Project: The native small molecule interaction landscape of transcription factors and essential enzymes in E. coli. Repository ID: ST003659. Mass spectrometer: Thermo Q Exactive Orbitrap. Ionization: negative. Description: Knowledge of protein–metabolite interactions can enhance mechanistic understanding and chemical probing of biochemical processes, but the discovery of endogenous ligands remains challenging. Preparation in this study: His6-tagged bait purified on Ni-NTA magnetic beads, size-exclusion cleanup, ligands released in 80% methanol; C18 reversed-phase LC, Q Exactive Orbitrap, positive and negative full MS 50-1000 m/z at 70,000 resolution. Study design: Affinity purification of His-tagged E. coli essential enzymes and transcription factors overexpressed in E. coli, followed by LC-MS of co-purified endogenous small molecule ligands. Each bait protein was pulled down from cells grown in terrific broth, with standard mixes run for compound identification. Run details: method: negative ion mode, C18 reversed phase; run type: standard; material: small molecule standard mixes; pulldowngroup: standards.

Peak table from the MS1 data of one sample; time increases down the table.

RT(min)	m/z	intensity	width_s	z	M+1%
3.78	283.929	3.1e4	9	-	-
3.78	486.836	2.7e4	8	-	-
3.79	460.836	6.7e4	106	-	-
3.79	248.080	4.6e4	45	-	-
3.79	307.097	4.5e4	8	-	-
3.81	299.186	9.1e4	14	-	-
3.81	235.108	5.3e4	22	-	-
3.81	235.948	3.5e4	78	-	-
3.81	482.805	3.4e4	10	-	-
3.81	222.944	3.2e4	6	-	-
3.81	150.953	2.9e4	12	-	-
3.83	321.174	9.7e4	7	-	-
3.83	364.847	9.5e4	80	-	-
3.83	236.923	9.3e4	153	-	-
3.83	538.796	6.7e4	94	-	-
3.83	552.778	4.7e4	37	-	-
3.83	473.275	4.2e4	5	-	-
3.83	199.170	4.1e4	9	-	-
3.83	440.846	3.6e4	15	-	-
3.83	590.793	3.4e4	17	-	-
3.83	403.197	3.4e4	9	-	-
3.83	293.914	2.9e4	8	-	-
3.83	246.908	2.8e4	8	-	-
3.84	498.783	6.6e4	50	-	-
3.84	412.869	4.4e4	23	-	-
3.84	347.186	3.9e4	22	-	-
3.84	327.127	3.7e4	9	-	-
3.84	288.917	3.7e4	58	-	-
3.84	562.797	3.3e4	15	-	-
3.84	357.228	2.8e4	8	-	-
3.86	227.165	1.1e5	29	-	-
3.86	452.831	7.6e4	85	-	-
3.86	360.889	6.3e4	92	-	-
3.86	325.202	3.8e4	8	-	-
3.86	420.877	3.6e4	7	-	-
3.87	360.871	2.9e4	9	-	-
3.89	329.175	7.1e4	9	-	-
3.89	275.165	5.0e4	4	-	-
3.89	552.796	4.1e4	14	-	-
3.89	369.174	3.4e4	14	-	-
3.91	441.126	7.7e4	12	-	-
3.91	474.112	6.2e4	16	-	-
3.91	269.176	5.7e4	33	-	-
3.91	350.903	5.4e4	107	-	-
3.91	273.066	4.5e4	11	-	-
3.92	215.165	8.0e4	13	-	-
3.92	427.146	5.3e4	9	-	-
3.92	450.869	4.2e4	14	-	-
3.92	494.842	4.2e4	25	-	-
3.92	507.085	4.1e4	5	-	-
3.92	356.172	3.5e4	9	-	-
3.94	377.128	7.9e4	8	-	-
3.94	514.122	7.7e4	14	-	-
3.94	239.067	7.2e4	10	-	-
3.94	384.179	5.6e4	13	-	-
3.94	284.926	4.8e4	94	-	-
3.94	460.133	4.6e4	19	-	-
3.94	350.869	4.6e4	80	-	-
3.94	515.126	4.3e4	5	-	-
3.94	263.129	4.2e4	9	-	-
3.94	391.197	3.6e4	16	-	-
3.96	397.225	6.9e4	11	-	-
3.96	285.040	6.6e4	29	-	-
3.96	192.115	6.3e4	6	-	-
3.96	225.937	5.3e4	119	-	-
3.96	516.122	4.9e4	8	-	-
3.96	304.952	4.9e4	50	-	-
3.96	313.202	4.6e4	8	-	-
3.96	367.881	3.5e4	14	-	-
3.97	464.849	1.0e5	55	-	-
3.97	436.854	8.5e4	74	-	-
3.97	250.939	7.7e4	77	-	-
3.97	488.127	7.1e4	13	-	-
3.97	486.129	6.9e4	13	-	-
3.97	578.776	5.8e4	97	-	-
3.97	342.895	4.0e4	17	-	-
3.97	411.855	3.7e4	44	-	-
3.99	387.168	7.6e4	13	-	-
3.99	337.184	7.4e4	12	-	-
3.99	191.107	6.8e4	8	-	-
3.99	564.795	6.7e4	85	-	-
3.99	550.834	6.4e4	40	-	-
3.99	478.810	5.8e4	73	-	-
3.99	560.129	5.5e4	16	-	-
3.99	233.947	5.2e4	114	-	-
3.99	308.949	5.1e4	7	-	-
3.99	438.816	4.4e4	50	-	-
3.99	242.930	3.9e4	4	-	-
3.99	266.017	3.7e4	11	-	-
3.99	464.142	3.4e4	11	-	-
4.01	195.138	1.1e5	6	-	-
4.01	450.833	9.9e4	100	-	-
4.01	323.189	7.1e4	11	-	-
4.01	488.831	5.2e4	94	-	-
4.01	441.251	4.7e4	6	-	-
4.04	428.846	1.1e5	99	-	-
4.04	225.024	8.8e4	4	-	-
4.04	526.777	8.6e4	78	-	-
4.04	218.030	8.5e4	130	-	-
4.04	192.948	8.5e4	108	-	-
4.04	307.074	7.1e4	5	-	-
4.04	466.810	6.5e4	71	-	-
4.04	236.940	6.2e4	114	-	-
4.04	522.819	6.1e4	62	-	-
4.04	238.937	4.8e4	78	-	-
4.04	217.034	4.3e4	12	-	-
4.04	505.264	3.9e4	7	-	-
4.04	293.914	3.8e4	23	-	-
4.05	426.848	1.0e5	94	-	-
4.05	455.141	7.7e4	14	-	-
4.05	506.806	5.3e4	88	-	-
4.05	219.003	5.0e4	56	-	-
4.05	336.944	4.1e4	31	-	-
4.07	441.162	6.5e4	9	-	-
4.07	432.837	4.4e4	12	-	-
4.07	432.876	4.0e4	20	-	-
4.09	349.202	8.3e4	33	-	-
4.09	367.215	7.4e4	9	-	-
4.09	287.222	6.6e4	8	-	-
4.09	440.845	5.5e4	16	-	-
4.09	412.850	5.3e4	93	-	-
4.09	270.926	4.2e4	35	-	-
4.09	387.202	4.1e4	7	-	-
4.09	235.948	4.1e4	9	-	-
4.09	329.160	4.0e4	20	-	-
4.10	280.932	8.1e4	109	-	-
4.10	277.267	7.8e4	12	-	-
4.10	245.107	7.2e4	10	-	-
4.10	512.798	6.4e4	75	-	-
4.10	457.084	5.5e4	10	-	-
4.10	183.011	4.5e4	36	-	-
4.10	358.873	4.1e4	10	-	-
4.12	377.145	1.0e5	10	-	-
4.12	322.928	9.6e4	76	-	-
4.12	334.946	8.9e4	64	-	-
4.12	479.108	8.2e4	10	-	-
4.12	209.960	8.2e4	254	-	-
4.12	494.090	4.9e4	9	-	-
4.13	351.217	9.8e4	15	-	-
4.13	333.101	9.7e4	19	-	-
4.13	179.034	8.0e4	6	-	-
4.13	229.180	7.7e4	25	-	-
4.13	390.882	7.6e4	98	-	-
4.13	352.883	7.4e4	127	3	90
4.13	352.901	6.8e4	85	-	-
4.13	667.018	6.3e4	8	-	-
4.13	429.089	5.4e4	11	-	-
4.13	639.247	5.1e4	6	-	-
4.13	226.934	4.9e4	194	-	-
4.13	435.064	4.7e4	8	-	-
4.13	411.095	4.3e4	6	-	-
4.13	455.266	4.1e4	7	-	-
4.13	642.999	4.1e4	7	-	-
4.13	250.928	3.8e4	10	-	-
4.13	467.090	3.7e4	6	-	-
4.13	205.159	3.7e4	4	-	-
4.15	507.102	7.8e4	10	-	-
4.15	441.107	7.4e4	15	-	-
4.15	336.955	7.1e4	14	-	-
4.15	378.898	6.9e4	107	-	-
4.15	490.846	6.7e4	82	-	-
4.15	337.205	6.4e4	8	-	-
4.15	471.100	6.1e4	7	-	-
4.15	378.864	5.2e4	61	-	-
4.15	402.884	5.1e4	82	-	-
4.15	491.125	4.7e4	6	-	-
4.15	427.848	4.2e4	15	-	-
4.15	450.868	4.2e4	12	-	-
4.17	243.108	8.7e4	10	-	-
4.17	277.020	8.7e4	6	-	-
4.17	443.105	8.0e4	14	-	-
4.17	475.089	8.0e4	7	-	-
4.17	623.045	7.4e4	10	-	-
4.17	639.022	6.6e4	9	-	-
4.17	297.207	6.2e4	17	-	-
4.17	462.851	6.1e4	85	-	-
4.17	481.106	5.3e4	6	-	-
4.17	480.892	4.5e4	4	-	-
4.17	335.911	4.4e4	96	-	-
4.17	232.993	4.4e4	8	-	-
4.18	670.994	4.7e4	7	-	-
4.18	579.172	4.5e4	4	-	-
4.20	492.790	1.1e5	114	3	50
4.20	266.060	8.8e4	15	-	-
4.20	189.091	5.4e4	5	-	-
4.20	169.122	4.5e4	7	-	-
4.21	252.917	1.1e5	148	-	-
4.21	436.873	8.8e4	154	-	-
4.21	452.849	8.2e4	75	-	-
4.21	566.811	7.9e4	74	-	-
4.21	469.157	7.2e4	9	-	-
4.21	343.249	4.9e4	5	-	-
4.21	381.230	4.7e4	9	-	-
4.21	338.903	4.0e4	13	-	-
4.23	332.947	6.8e4	117	-	-
4.23	243.160	6.4e4	42	-	-
4.23	253.180	5.4e4	13	-	-
4.23	267.013	4.3e4	10	-	-
4.23	249.149	4.0e4	7	-	-
4.25	509.194	1.1e5	4	-	-
